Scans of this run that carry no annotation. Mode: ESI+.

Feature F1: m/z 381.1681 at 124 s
(70.906 4)
(70.954 4)
(97.065 4)
(110.856 5)
(131.858 3)
(131.897 4)
(139.015 5)
(184.234 10)
(196.909 3)
(211.840 4)
(212.853 6)
(249.308 4)
(249.886 4)
(319.131 7)
(325.747 5)
(348.972 8)
(366.984 4)
(381.168 100)

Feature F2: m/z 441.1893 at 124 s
(70.885 34)
(70.924 34)
(70.953 43)
(110.851 35)
(131.858 37)
(131.932 46)
(131.970 56)
(139.016 73)
(184.963 46)
(184.982 100)
(184.999 68)
(196.911 35)
(196.979 38)
(197.045 44)
(197.114 44)
(249.197 41)
(249.293 65)
(325.916 40)

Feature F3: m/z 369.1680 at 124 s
(70.906 5)
(70.921 6)
(70.940 5)
(131.962 7)
(131.972 6)
(139.016 8)
(158.824 5)
(196.896 8)
(197.032 9)
(197.098 6)
(245.125 6)
(249.177 7)
(249.271 7)
(274.145 6)
(325.738 10)
(325.884 9)
(340.755 7)
(369.169 100)

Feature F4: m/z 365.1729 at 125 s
(70.923 5)
(70.983 5)
(110.850 6)
(131.852 8)
(131.882 6)
(131.891 8)
(131.923 7)
(131.936 6)
(196.965 6)
(212.852 8)
(249.090 12)
(249.297 6)
(264.128 6)
(325.289 6)
(325.751 7)
(325.873 6)
(326.026 6)
(365.173 100)

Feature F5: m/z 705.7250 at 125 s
(69.034 100)
(70.963 7)
(110.856 6)
(131.899 7)
(155.071 70)
(197.052 7)
(197.111 7)
(197.186 6)
(241.107 13)
(325.747 6)
(327.145 6)
(345.152 7)
(443.446 6)
(583.664 7)
(620.431 6)
(638.244 6)
(638.595 7)
(676.205 6)

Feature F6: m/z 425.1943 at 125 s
(70.938 7)
(70.954 6)
(70.996 7)
(110.909 8)
(131.829 7)
(131.893 7)
(197.031 7)
(249.298 9)
(318.793 8)
(325.197 7)
(325.758 12)
(326.023 9)
(334.813 7)
(336.802 8)
(342.324 7)
(363.789 9)
(381.801 12)
(425.193 100)

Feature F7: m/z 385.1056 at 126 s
(70.918 24)
(70.931 15)
(70.947 22)
(70.960 19)
(110.873 20)
(123.081 17)
(131.839 16)
(131.915 22)
(139.016 27)
(196.829 15)
(196.944 19)
(196.963 18)
(197.083 24)
(213.052 25)
(253.084 27)
(325.146 16)
(339.347 100)
(385.109 40)

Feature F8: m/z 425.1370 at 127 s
(70.880 5)
(70.921 4)
(70.937 6)
(70.979 5)
(110.880 5)
(110.935 7)
(115.120 5)
(131.913 6)
(131.988 5)
(197.016 6)
(197.075 5)
(197.153 5)
(201.056 6)
(249.259 6)
(280.811 5)
(284.963 5)
(325.701 7)
(425.137 100)

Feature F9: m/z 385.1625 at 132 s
(70.923 7)
(70.937 9)
(110.860 8)
(131.828 7)
(131.864 10)
(131.901 8)
(131.938 7)
(131.975 9)
(196.861 9)
(196.996 11)
(197.063 13)
(249.250 8)
(322.317 11)
(325.397 8)
(325.824 10)
(325.967 8)
(339.346 67)
(385.157 100)

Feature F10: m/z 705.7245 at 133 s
(69.034 100)
(110.911 4)
(131.936 4)
(155.070 79)
(197.048 4)
(197.106 4)
(241.108 13)
(249.297 4)
(259.119 5)
(327.142 4)
(345.155 5)
(431.186 4)
(442.970 4)
(443.218 4)
(443.416 4)
(443.667 3)
(583.665 4)
(638.605 4)

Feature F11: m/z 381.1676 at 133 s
(70.930 7)
(70.958 7)
(114.142 6)
(131.911 7)
(131.945 7)
(131.980 8)
(196.869 7)
(196.932 9)
(196.998 8)
(197.016 7)
(197.062 8)
(197.081 6)
(212.852 9)
(249.152 6)
(249.244 9)
(325.685 7)
(325.825 12)
(381.165 100)

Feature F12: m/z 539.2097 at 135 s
(101.871 6)
(131.857 8)
(131.895 9)
(162.036 7)
(196.915 8)
(196.983 9)
(197.054 8)
(231.247 6)
(279.882 6)
(281.099 17)
(325.807 9)
(325.955 8)
(367.136 15)
(407.223 6)
(443.054 10)
(443.519 8)
(443.762 9)
(539.206 100)

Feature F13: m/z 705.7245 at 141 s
(69.034 100)
(70.932 3)
(131.855 3)
(155.070 76)
(241.107 14)
(259.116 4)
(325.658 3)
(325.801 4)
(327.145 6)
(345.154 7)
(431.192 4)
(443.279 4)
(466.734 3)
(484.747 4)
(583.666 6)
(638.367 3)
(638.764 4)
(639.165 3)

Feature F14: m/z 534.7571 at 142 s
(69.034 100)
(70.038 6)
(87.045 4)
(155.071 70)
(156.074 7)
(173.081 6)
(241.108 13)
(242.111 2)
(259.118 8)
(327.144 4)
(345.155 8)
(431.192 4)
(517.228 10)
(518.234 3)

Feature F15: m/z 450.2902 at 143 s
(69.034 3)
(70.910 2)
(70.924 2)
(107.038 2)
(131.835 3)
(131.913 2)
(171.137 2)
(196.889 3)
(196.951 4)
(197.095 2)
(225.196 12)
(226.200 10)
(249.001 2)
(249.289 2)
(325.042 2)
(443.242 3)
(443.453 3)
(450.291 100)

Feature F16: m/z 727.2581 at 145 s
(69.034 14)
(70.937 8)
(131.866 6)
(131.908 7)
(131.940 8)
(196.858 7)
(196.933 8)
(197.068 8)
(197.129 7)
(249.241 7)
(325.693 9)
(325.818 8)
(442.878 7)
(443.331 7)
(629.441 6)
(638.102 8)
(638.891 6)
(727.259 100)

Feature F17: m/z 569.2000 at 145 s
(50.000 6)
(69.034 100)
(70.891 8)
(70.904 8)
(112.144 6)
(131.918 9)
(155.071 57)
(172.141 7)
(196.903 9)
(280.953 7)
(325.303 7)
(331.254 8)
(344.426 8)
(376.974 7)
(414.835 7)
(442.785 8)
(469.063 7)
(569.199 86)

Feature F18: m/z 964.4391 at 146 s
(69.034 97)
(131.843 3)
(155.070 100)
(173.081 4)
(184.891 7)
(241.107 22)
(249.188 3)
(249.295 3)
(259.118 6)
(327.144 13)
(345.154 7)
(413.180 5)
(431.189 5)
(442.983 3)
(637.924 3)
(638.357 3)
(638.703 3)
(964.438 14)

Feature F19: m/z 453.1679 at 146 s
(196.938 8)
(196.997 8)
(280.868 15)
(291.806 12)
(309.817 10)
(318.793 55)
(319.799 10)
(325.810 15)
(336.803 65)
(363.789 55)
(381.800 72)
(397.796 14)
(408.788 36)
(415.806 21)
(426.798 59)
(443.337 10)
(443.795 11)
(453.167 100)

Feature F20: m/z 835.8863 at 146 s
(69.034 100)
(70.912 7)
(70.958 8)
(131.832 7)
(131.907 9)
(155.071 55)
(234.892 7)
(241.107 12)
(249.242 10)
(297.255 8)
(325.684 11)
(431.193 10)
(443.111 8)
(443.754 8)
(490.881 8)
(637.693 15)
(638.033 13)
(638.468 10)

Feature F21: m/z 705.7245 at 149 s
(69.034 100)
(70.920 6)
(155.070 60)
(196.840 5)
(196.917 7)
(196.992 5)
(241.106 10)
(249.316 7)
(259.118 6)
(325.664 7)
(327.146 8)
(336.804 9)
(345.155 5)
(443.055 6)
(484.749 10)
(525.660 6)
(583.668 9)
(638.020 7)

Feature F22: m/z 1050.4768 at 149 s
(110.862 7)
(131.836 7)
(155.070 100)
(197.077 6)
(241.107 23)
(249.245 7)
(325.705 6)
(327.143 18)
(345.155 7)
(413.180 6)
(431.191 8)
(443.126 6)
(443.312 7)
(638.460 8)
(996.295 7)
(996.939 7)
(997.777 6)
(1050.463 22)

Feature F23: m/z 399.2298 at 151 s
(70.927 6)
(70.942 8)
(71.086 12)
(111.044 10)
(129.055 18)
(131.894 8)
(131.931 9)
(131.969 7)
(132.044 6)
(180.055 7)
(197.035 7)
(197.050 7)
(197.104 6)
(197.172 8)
(249.197 6)
(249.294 7)
(325.765 7)
(399.230 100)

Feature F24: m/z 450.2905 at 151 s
(69.034 3)
(70.937 3)
(110.854 2)
(110.885 3)
(131.860 2)
(131.902 3)
(196.925 3)
(197.000 3)
(197.058 3)
(197.132 2)
(225.196 52)
(226.200 46)
(249.230 2)
(325.677 3)
(442.864 3)
(443.057 3)
(443.309 4)
(450.291 100)

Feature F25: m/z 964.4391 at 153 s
(69.034 82)
(70.920 6)
(155.070 100)
(196.921 7)
(197.056 6)
(241.108 12)
(249.226 7)
(259.118 8)
(325.226 6)
(325.387 5)
(325.800 7)
(327.143 9)
(431.191 6)
(442.844 5)
(443.051 6)
(637.618 5)
(638.058 6)
(964.433 11)

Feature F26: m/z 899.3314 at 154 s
(69.034 12)
(70.929 7)
(110.844 7)
(155.071 7)
(184.975 12)
(184.992 16)
(249.206 7)
(325.356 7)
(325.650 8)
(359.151 7)
(442.832 8)
(443.068 10)
(443.829 7)
(449.997 8)
(637.965 10)
(638.371 8)
(704.022 7)
(899.330 100)

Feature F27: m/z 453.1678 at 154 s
(184.995 6)
(185.015 8)
(185.029 6)
(226.893 6)
(280.867 6)
(291.806 10)
(308.807 6)
(309.816 5)
(318.792 48)
(319.799 8)
(336.803 49)
(363.789 37)
(381.802 63)
(397.793 9)
(408.786 26)
(415.806 10)
(426.798 47)
(453.167 100)

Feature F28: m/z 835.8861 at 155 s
(69.034 100)
(70.930 7)
(131.874 5)
(131.897 7)
(131.917 6)
(155.070 43)
(182.160 5)
(197.091 6)
(249.266 7)
(325.708 6)
(326.005 5)
(443.148 8)
(443.359 10)
(443.836 6)
(638.137 7)
(638.504 6)
(639.692 5)
(711.489 7)

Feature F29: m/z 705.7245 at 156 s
(69.034 100)
(131.960 4)
(155.071 62)
(197.042 4)
(241.108 11)
(249.141 5)
(249.208 4)
(318.794 4)
(325.973 4)
(345.159 4)
(367.823 5)
(431.188 4)
(443.323 6)
(484.747 7)
(583.664 9)
(599.660 4)
(637.664 4)
(698.067 4)

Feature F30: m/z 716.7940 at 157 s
(69.034 100)
(70.915 7)
(70.945 7)
(70.968 6)
(98.922 6)
(131.895 11)
(155.071 29)
(197.056 8)
(241.108 7)
(249.784 6)
(442.853 8)
(443.065 10)
(443.282 7)
(479.181 7)
(535.082 8)
(637.660 8)
(638.026 11)
(710.474 8)

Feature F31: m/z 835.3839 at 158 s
(69.034 100)
(70.929 9)
(131.827 8)
(131.887 11)
(155.070 62)
(184.930 17)
(196.906 8)
(196.975 11)
(197.046 9)
(197.116 9)
(241.107 11)
(325.213 9)
(325.357 9)
(325.655 8)
(443.269 9)
(443.510 9)
(637.615 8)
(638.749 10)

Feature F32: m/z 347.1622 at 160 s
(70.878 5)
(70.908 6)
(70.923 7)
(70.938 6)
(70.953 6)
(89.999 6)
(196.936 6)
(196.975 7)
(197.114 10)
(302.866 7)
(320.876 7)
(326.000 7)
(332.877 16)
(347.162 100)

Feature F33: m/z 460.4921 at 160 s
(58.066 5)
(70.893 3)
(70.906 3)
(70.937 3)
(196.829 3)
(197.032 3)
(230.248 98)
(231.251 100)
(249.289 4)
(325.337 3)
(325.767 3)
(325.900 3)
(385.003 3)
(442.808 4)
(443.022 3)
(443.227 4)
(443.491 3)
(460.493 22)

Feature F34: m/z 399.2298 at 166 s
(70.923 7)
(71.086 10)
(111.045 10)
(119.086 10)
(129.055 15)
(131.838 13)
(196.819 7)
(196.891 7)
(196.962 8)
(197.089 9)
(238.934 7)
(248.991 7)
(249.093 10)
(249.194 10)
(255.197 9)
(271.060 7)
(325.756 12)
(399.231 100)

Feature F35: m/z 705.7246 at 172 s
(69.034 100)
(110.842 9)
(131.889 8)
(155.070 54)
(196.911 8)
(241.108 10)
(318.792 9)
(325.666 10)
(336.806 8)
(443.045 11)
(443.237 8)
(484.747 12)
(541.650 11)
(583.663 11)
(637.648 9)
(637.982 11)
(638.406 10)
(638.744 10)

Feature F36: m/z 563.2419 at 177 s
(69.034 100)
(70.941 5)
(110.849 5)
(110.864 6)
(131.895 5)
(155.071 34)
(155.081 6)
(196.916 6)
(197.054 5)
(197.114 6)
(241.109 7)
(249.137 7)
(249.221 6)
(325.674 6)
(325.804 8)
(442.849 7)
(443.522 7)
(563.241 20)

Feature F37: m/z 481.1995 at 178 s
(70.886 8)
(70.902 7)
(70.960 7)
(131.861 7)
(131.895 7)
(196.868 11)
(196.928 7)
(197.003 9)
(249.160 10)
(325.148 6)
(325.720 8)
(422.804 16)
(442.950 12)
(443.402 9)
(481.200 100)

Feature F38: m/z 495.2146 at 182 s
(68.892 5)
(70.909 7)
(197.042 7)
(249.123 5)
(249.208 9)
(251.142 33)
(325.364 7)
(325.655 6)
(325.949 7)
(326.074 6)
(443.286 7)
(443.490 8)
(495.217 100)

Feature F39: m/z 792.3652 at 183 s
(69.034 100)
(70.938 7)
(122.117 7)
(131.830 8)
(155.070 55)
(156.075 6)
(182.963 7)
(196.933 7)
(197.061 7)
(241.108 11)
(325.387 8)
(325.817 9)
(325.968 7)
(443.073 9)
(443.320 7)
(638.064 7)
(638.484 7)
(638.829 6)

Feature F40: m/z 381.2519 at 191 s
(110.889 5)
(131.908 6)
(131.943 6)
(142.026 9)
(196.910 4)
(196.939 6)
(197.003 8)
(197.070 6)
(197.201 4)
(199.776 4)
(249.159 6)
(249.249 5)
(323.247 12)
(325.688 9)
(325.967 5)
(349.183 5)
(355.227 4)
(381.251 100)

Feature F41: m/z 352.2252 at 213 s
(70.929 7)
(110.893 8)
(131.872 8)
(131.911 10)
(131.949 7)
(196.936 9)
(197.006 8)
(197.076 10)
(247.959 6)
(249.157 6)
(249.256 10)
(325.689 12)
(325.837 8)
(335.294 7)
(352.225 100)

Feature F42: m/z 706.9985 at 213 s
(69.034 100)
(70.038 5)
(70.956 6)
(131.869 6)
(131.878 6)
(155.070 46)
(196.947 6)
(197.152 5)
(241.107 6)
(325.704 6)
(442.897 6)
(443.122 8)
(443.806 6)
(637.314 6)
(637.694 6)
(638.089 8)
(638.482 6)
(638.881 6)

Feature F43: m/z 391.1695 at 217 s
(51.033 5)
(67.015 6)
(70.900 8)
(70.913 7)
(70.927 7)
(70.931 8)
(91.055 9)
(105.034 15)
(110.845 7)
(118.147 7)
(131.847 8)
(149.023 16)
(160.076 6)
(209.060 18)
(249.296 9)
(313.122 30)
(378.765 7)
(391.170 100)

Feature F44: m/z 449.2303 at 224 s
(70.928 8)
(70.941 6)
(79.038 6)
(110.842 8)
(130.155 6)
(131.874 10)
(196.937 9)
(197.020 8)
(197.082 11)
(235.167 33)
(249.253 12)
(325.697 10)
(325.832 9)
(410.013 7)
(443.087 8)
(443.142 8)
(443.355 14)
(449.229 100)

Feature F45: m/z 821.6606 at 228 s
(69.034 100)
(70.038 11)
(110.906 7)
(131.923 6)
(131.958 7)
(155.070 41)
(196.960 8)
(197.025 6)
(197.091 6)
(241.108 6)
(325.720 11)
(327.147 6)
(443.175 7)
(443.394 8)
(637.739 7)
(638.124 7)
(638.972 8)
(639.357 7)

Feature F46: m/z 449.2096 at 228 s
(70.901 24)
(70.928 25)
(70.944 29)
(110.866 28)
(131.843 24)
(131.912 31)
(196.946 30)
(197.017 35)
(197.143 27)
(235.167 100)
(324.986 24)
(325.699 32)
(395.820 31)
(420.448 26)
(442.705 25)
(443.123 27)
(443.362 47)
(444.029 30)

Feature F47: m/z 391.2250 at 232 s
(70.899 8)
(70.903 8)
(70.915 9)
(131.825 8)
(131.856 10)
(131.898 8)
(149.024 27)
(196.937 9)
(196.997 11)
(209.060 14)
(223.075 14)
(225.093 10)
(249.059 11)
(249.167 8)
(249.251 12)
(325.304 9)
(325.714 12)
(391.225 100)

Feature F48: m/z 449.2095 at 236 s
(52.980 29)
(63.092 32)
(97.126 38)
(131.904 48)
(131.940 52)
(196.823 32)
(196.849 36)
(196.981 36)
(197.001 33)
(235.168 100)
(237.053 35)
(248.278 38)
(249.063 32)
(249.247 46)
(249.311 42)
(283.084 33)
(325.365 55)
(325.956 46)

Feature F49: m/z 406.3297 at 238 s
(70.894 6)
(70.910 4)
(70.922 5)
(71.960 4)
(109.062 4)
(131.839 8)
(131.912 6)
(196.820 6)
(196.894 5)
(196.952 8)
(197.025 5)
(249.192 6)
(249.273 6)
(300.831 6)
(325.748 6)
(360.324 48)
(363.954 5)
(406.329 100)

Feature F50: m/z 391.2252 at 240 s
(67.948 4)
(70.918 5)
(70.949 5)
(70.976 4)
(105.034 11)
(131.929 6)
(149.024 13)
(196.976 7)
(197.056 5)
(313.119 4)
(325.823 6)
(373.225 5)
(391.225 100)

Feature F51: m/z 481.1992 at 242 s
(70.910 10)
(70.939 7)
(110.848 7)
(131.860 7)
(131.934 7)
(196.934 7)
(197.004 9)
(289.883 7)
(325.669 8)
(325.819 9)
(325.963 7)
(401.267 100)
(422.802 7)
(442.844 7)
(443.070 8)
(461.112 6)
(467.801 11)
(481.199 23)

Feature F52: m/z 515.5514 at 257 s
(70.906 4)
(70.921 4)
(70.946 5)
(70.950 4)
(110.855 4)
(131.856 5)
(131.867 5)
(197.058 5)
(249.127 6)
(249.222 6)
(258.279 100)
(325.388 4)
(325.667 5)
(325.809 7)
(326.096 5)
(351.176 5)
(390.010 4)
(515.549 11)

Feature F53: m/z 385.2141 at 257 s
(68.920 6)
(69.071 5)
(70.906 6)
(70.921 6)
(70.935 5)
(70.939 6)
(84.089 7)
(100.971 6)
(129.054 6)
(131.920 6)
(189.856 6)
(197.074 6)
(197.095 8)
(249.283 5)
(304.309 9)
(322.319 19)
(339.346 100)
(385.212 12)

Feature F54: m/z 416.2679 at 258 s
(57.071 10)
(70.910 8)
(70.923 9)
(70.927 8)
(85.102 11)
(89.060 44)
(131.879 12)
(133.086 13)
(151.097 51)
(197.029 13)
(197.089 9)
(249.184 9)
(249.292 11)
(319.285 100)
(325.198 8)
(325.320 8)
(325.764 13)
(326.052 9)

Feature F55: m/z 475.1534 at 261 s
(70.945 8)
(110.860 7)
(131.866 8)
(131.906 9)
(131.945 11)
(131.975 7)
(197.050 9)
(197.124 9)
(197.195 8)
(249.116 7)
(325.788 7)
(325.906 11)
(326.060 9)
(428.831 8)
(443.215 11)
(443.458 11)
(443.701 9)
(475.153 100)

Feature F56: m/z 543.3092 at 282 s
(70.878 8)
(109.952 7)
(110.889 8)
(131.835 12)
(131.869 11)
(196.889 7)
(196.952 12)
(197.015 12)
(249.163 7)
(249.189 11)
(249.280 9)
(250.185 7)
(325.746 11)
(364.823 7)
(443.227 14)
(443.442 7)
(540.004 8)
(543.311 100)

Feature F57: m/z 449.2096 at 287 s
(131.866 26)
(131.903 29)
(196.983 23)
(197.000 28)
(197.137 26)
(249.025 21)
(249.220 21)
(294.266 20)
(325.691 29)
(325.979 26)
(449.209 100)

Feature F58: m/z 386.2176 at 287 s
(88.076 28)
(170.154 100)
(171.157 59)
(184.227 24)
(198.185 54)
(199.188 67)
(213.196 35)
(214.181 21)
(214.200 47)
(231.207 44)
(232.210 54)
(241.228 27)
(242.231 47)
(243.214 16)
(259.238 40)
(260.241 68)
(340.350 17)
(368.337 99)

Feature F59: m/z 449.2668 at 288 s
(70.893 7)
(110.864 7)
(123.090 6)
(131.872 9)
(196.892 8)
(196.955 7)
(197.083 9)
(207.913 6)
(325.750 11)
(388.850 6)
(443.233 9)
(443.444 10)
(449.267 100)

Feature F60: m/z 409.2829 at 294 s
(110.869 7)
(142.027 12)
(184.203 15)
(187.175 5)
(325.183 6)
(325.743 6)
(351.277 15)
(409.283 100)

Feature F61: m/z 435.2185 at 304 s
(91.055 48)
(120.136 4)
(131.854 6)
(184.192 7)
(184.213 12)
(184.227 7)
(196.781 6)
(196.904 5)
(198.128 14)
(238.098 88)
(241.134 6)
(249.316 9)
(302.165 6)
(325.372 8)
(332.807 7)
(364.371 6)
(435.217 100)

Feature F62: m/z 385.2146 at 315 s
(88.076 22)
(170.154 64)
(171.138 9)
(196.810 6)
(198.186 100)
(213.196 45)
(214.181 19)
(231.206 42)
(241.228 49)
(242.211 18)
(249.279 5)
(259.238 58)
(273.029 7)
(304.307 6)
(322.317 14)
(339.345 98)
(367.332 56)
(368.318 5)

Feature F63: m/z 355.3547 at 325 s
(70.919 5)
(100.088 19)
(182.862 5)
(183.184 6)
(184.179 9)
(184.194 8)
(296.306 28)
(313.333 16)
(325.889 6)
(338.328 26)
(355.355 100)

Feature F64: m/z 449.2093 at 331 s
(70.894 9)
(110.855 8)
(131.861 7)
(131.901 10)
(131.972 8)
(196.992 12)
(197.065 10)
(197.196 7)
(249.135 7)
(249.237 7)
(324.975 7)
(325.676 13)
(325.829 9)
(327.223 7)
(442.856 11)
(443.099 13)
(443.536 11)
(449.209 100)

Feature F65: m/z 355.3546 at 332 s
(70.916 2)
(100.087 16)
(110.886 3)
(131.876 3)
(131.922 3)
(184.117 5)
(184.132 4)
(197.007 4)
(197.076 3)
(203.958 2)
(232.097 2)
(249.160 4)
(296.306 32)
(313.332 26)
(325.685 3)
(325.828 3)
(338.327 26)
(355.355 100)

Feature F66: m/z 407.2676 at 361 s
(70.914 9)
(70.929 11)
(110.868 9)
(117.912 11)
(131.870 11)
(131.880 9)
(196.932 12)
(249.061 11)
(325.671 13)
(361.327 51)
(407.268 100)

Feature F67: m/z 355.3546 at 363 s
(70.905 2)
(70.934 3)
(100.087 14)
(110.843 3)
(131.882 3)
(132.995 2)
(187.227 2)
(196.953 3)
(197.030 2)
(249.089 3)
(296.307 21)
(313.333 21)
(325.720 3)
(338.328 26)
(355.355 100)

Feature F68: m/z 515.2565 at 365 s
(70.919 16)
(70.934 16)
(70.948 22)
(70.963 15)
(131.852 16)
(131.879 18)
(131.889 19)
(131.926 21)
(196.962 15)
(197.030 18)
(197.098 21)
(301.215 100)
(325.727 17)
(325.870 21)
(442.951 16)
(443.178 14)
(468.093 14)
(500.754 16)

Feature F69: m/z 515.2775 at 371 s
(70.940 5)
(70.944 6)
(70.970 7)
(70.974 6)
(110.861 6)
(131.977 6)
(155.033 6)
(196.803 5)
(196.843 6)
(197.182 6)
(197.244 6)
(249.008 6)
(249.203 8)
(301.215 46)
(325.771 6)
(443.203 8)
(443.463 7)
(515.277 100)

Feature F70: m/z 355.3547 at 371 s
(70.944 6)
(100.087 14)
(110.894 6)
(131.874 5)
(131.908 6)
(131.952 6)
(184.174 5)
(184.191 8)
(197.011 7)
(197.075 7)
(197.092 4)
(201.088 5)
(296.306 16)
(313.332 21)
(325.277 5)
(325.707 6)
(338.327 26)
(355.355 100)

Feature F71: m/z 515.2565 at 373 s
(50.012 8)
(53.918 9)
(88.877 10)
(89.866 11)
(118.010 11)
(143.016 16)
(196.972 13)
(197.045 13)
(197.246 10)
(211.926 13)
(249.293 15)
(301.215 100)
(397.381 13)
(443.201 15)
(446.500 14)

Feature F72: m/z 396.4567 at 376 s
(70.937 7)
(110.849 10)
(110.860 7)
(131.887 9)
(131.922 8)
(131.932 9)
(184.174 9)
(184.190 13)
(197.032 8)
(197.061 7)
(197.095 7)
(200.201 10)
(274.289 7)
(325.744 7)
(325.882 8)
(338.080 7)
(350.342 27)
(396.457 100)

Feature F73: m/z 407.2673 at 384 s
(70.900 10)
(70.912 10)
(103.042 9)
(131.847 12)
(131.919 9)
(131.962 13)
(184.212 15)
(184.227 22)
(196.839 10)
(196.968 13)
(197.100 10)
(239.040 10)
(249.208 11)
(249.314 12)
(324.923 12)
(325.350 10)
(361.327 50)
(407.267 100)

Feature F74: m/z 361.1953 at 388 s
(51.963 5)
(53.979 5)
(69.065 5)
(70.904 7)
(70.917 6)
(70.934 7)
(70.947 7)
(110.847 8)
(110.853 6)
(196.914 7)
(216.227 5)
(249.306 9)
(325.810 8)
(361.195 100)

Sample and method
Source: Halapricum desulfurican
Instrument: Q Exactive
Material: archaeal cells, intact polar lipids
Strain: HSR12-1
Study: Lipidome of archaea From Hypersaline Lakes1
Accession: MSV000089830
